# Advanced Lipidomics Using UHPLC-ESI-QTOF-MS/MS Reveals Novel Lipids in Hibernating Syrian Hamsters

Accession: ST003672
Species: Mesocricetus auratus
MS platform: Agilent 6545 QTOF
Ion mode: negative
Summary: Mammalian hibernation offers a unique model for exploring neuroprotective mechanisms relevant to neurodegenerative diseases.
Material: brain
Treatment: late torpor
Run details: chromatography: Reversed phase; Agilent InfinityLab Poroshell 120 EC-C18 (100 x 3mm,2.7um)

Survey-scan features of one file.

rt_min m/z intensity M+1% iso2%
12.19 680.620 2.0e5 46 -
12.19 760.607 1.2e5 43 10
12.19 806.596 1.7e4 59 -
12.19 778.570 1.6e4 56 -
12.19 730.645 1.5e4 55 -
12.19 930.884 1.1e4 64 22
12.19 902.853 1.1e4 67 27
12.19 656.573 1.0e4 42 33
12.22 828.694 3.3e5 52 12
12.22 888.714 8.4e4 52 15
12.22 970.716 3.1e4 56 17
12.22 910.695 1.0e4 51 19
12.22 1052.719 1.0e4 58 21
12.23 864.670 7.7e4 47 36
12.23 891.689 6.1e4 51 15
12.23 942.684 1.1e4 55 18
12.23 831.657 3.9e4 44 13
12.23 840.693 3.2e4 54 16
12.23 857.671 1.7e4 52 17
12.23 834.632 8.8e3 49 23
12.23 770.606 8.2e3 49 15
12.24 876.672 9.1e3 59 46
12.24 903.688 8.5e3 40 15
12.25 1028.769 2.0e4 68 25
12.25 395.388 1.1e4 - -
12.28 875.695 2.6e4 59 16
12.28 964.772 9.1e3 66 24
12.28 872.719 8.6e4 57 16
12.28 848.674 2.9e4 51 41
12.28 465.466 2.0e4 30 6
12.28 812.697 1.8e4 49 15
12.30 708.651 2.8e5 43 9
12.30 711.625 4.1e4 41 10
12.30 684.606 1.9e4 60 45
12.30 762.622 1.9e4 44 12
12.31 682.634 2.3e4 46 -
12.31 715.587 1.0e4 46 -
12.32 1004.767 1.7e4 60 -
12.33 720.651 6.6e4 47 11
12.33 723.625 1.3e4 - -
12.33 726.660 1.6e4 45 14
12.34 694.635 7.7e4 44 13
12.34 697.609 1.7e4 47 15
12.34 670.590 8.3e3 49 37
12.37 784.621 2.9e4 50 13
12.37 854.708 1.3e4 56 19
12.37 810.637 8.3e3 47 15
12.40 665.572 2.9e4 39 11
12.41 691.587 3.0e4 45 11
12.43 683.582 3.2e4 41 13
12.43 709.598 8.1e4 41 10
12.43 685.554 9.4e3 46 40
12.44 1056.799 1.7e4 78 26
12.44 735.613 1.3e4 50 -
12.46 696.650 8.7e3 47 12
12.47 734.666 1.3e4 51 18
12.47 992.803 9.3e3 59 24
12.48 666.639 9.4e3 46 -
12.48 479.482 1.9e4 33 7
12.49 708.651 1.4e5 46 13
12.49 711.625 3.1e4 42 12
12.49 684.605 1.7e4 42 34
12.49 762.622 1.1e4 54 13
12.53 1032.799 1.7e4 68 26
12.55 982.783 1.1e4 62 24
12.62 710.666 1.8e4 48 12
12.68 493.497 1.0e4 37 8
12.69 719.618 1.0e4 46 15
12.70 693.603 2.4e4 50 11
12.70 966.788 1.1e4 63 21
12.72 982.020 1.7e4 - -
12.73 737.629 1.7e4 47 13
12.78 981.019 1.2e5 - -
12.88 507.513 8.5e3 35 8
12.90 778.589 1.1e4 - -
12.96 782.723 8.5e3 54 14
14.15 311.167 1.6e4 - -
14.52 255.232 1.4e5 - -
14.54 339.198 1.4e4 - -
14.86 141.016 7.5e4 - -
14.87 256.235 2.2e4 - -
16.66 223.019 8.6e3 - -
17.50 325.183 1.8e4 - -
17.92 347.010 9.6e3 - -
17.94 100.933 6.1e4 - -
17.95 387.025 1.9e4 13 -
17.95 469.027 1.7e4 14 -
17.96 511.016 1.6e4 13 -
17.96 593.019 1.5e4 17 -
17.96 305.022 1.4e4 - -
17.96 799.012 1.0e4 20 7
17.96 675.022 1.0e4 17 -
18.00 118.924 7.9e4 - -
18.00 119.924 8.6e3 - -
18.01 127.054 4.6e4 4 1
18.01 126.058 1.1e4 - -
18.04 152.992 1.7e4 - -
18.05 151.995 8.5e3 - -
18.06 102.975 2.0e4 - -
